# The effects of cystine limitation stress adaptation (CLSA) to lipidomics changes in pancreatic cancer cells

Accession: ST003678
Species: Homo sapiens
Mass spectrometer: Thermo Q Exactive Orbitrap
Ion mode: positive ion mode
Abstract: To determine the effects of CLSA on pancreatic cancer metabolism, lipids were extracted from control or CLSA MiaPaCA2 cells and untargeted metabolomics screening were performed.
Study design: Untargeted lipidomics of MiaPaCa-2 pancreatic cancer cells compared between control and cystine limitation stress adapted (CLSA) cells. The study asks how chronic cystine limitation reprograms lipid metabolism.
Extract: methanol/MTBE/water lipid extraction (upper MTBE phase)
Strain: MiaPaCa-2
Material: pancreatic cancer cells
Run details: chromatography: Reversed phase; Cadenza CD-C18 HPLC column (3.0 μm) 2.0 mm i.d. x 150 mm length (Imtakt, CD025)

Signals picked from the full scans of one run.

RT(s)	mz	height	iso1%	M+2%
1560	723.7338	1.8e6	-	-
1560	363.2207	6.1e5	-	-
1560	374.2174	5.7e5	-	-
1563	948.7406	1.5e6	63	-
1563	721.7546	1.3e6	-	-
1563	814.6683	9.3e5	-	-
1563	802.6681	9.3e5	-	-
1563	678.6389	5.7e5	-	-
1563	292.1754	5.1e5	-	-
1563	444.2957	4.4e5	-	-
1563	435.2786	4.1e5	-	-
1563	171.1016	3.7e5	-	-
1566	817.7156	5.9e6	-	-
1566	634.6500	2.5e6	-	-
1566	735.7698	2.3e6	48	-
1566	376.2693	1.6e6	-	-
1566	838.7496	8.2e5	-	-
1566	199.2170	6.3e5	-	-
1566	403.2887	5.1e5	-	-
1566	894.8108	4.9e5	-	-
1566	196.2061	4.5e5	-	-
1566	433.2993	4.3e5	-	-
1566	448.3270	4.2e5	-	-
1566	920.8285	4.2e5	-	-
1566	338.3417	4.1e5	-	-
1566	594.3844	3.7e5	-	-
1566	393.2678	3.5e5	-	-
1566	361.2417	3.4e5	-	-
1570	816.6475	1.9e6	-	-
1570	666.6400	1.7e6	-	-
1570	865.7695	7.1e5	-	-
1570	682.6124	5.7e5	-	-
1570	158.1540	4.9e5	-	-
1570	518.3330	4.7e5	-	-
1570	235.2380	4.7e5	-	-
1570	146.1539	4.0e5	-	-
1573	924.7408	2.2e6	59	-
1573	274.1649	7.9e5	-	-
1573	934.8434	6.9e5	-	-
1573	215.1279	6.1e5	-	-
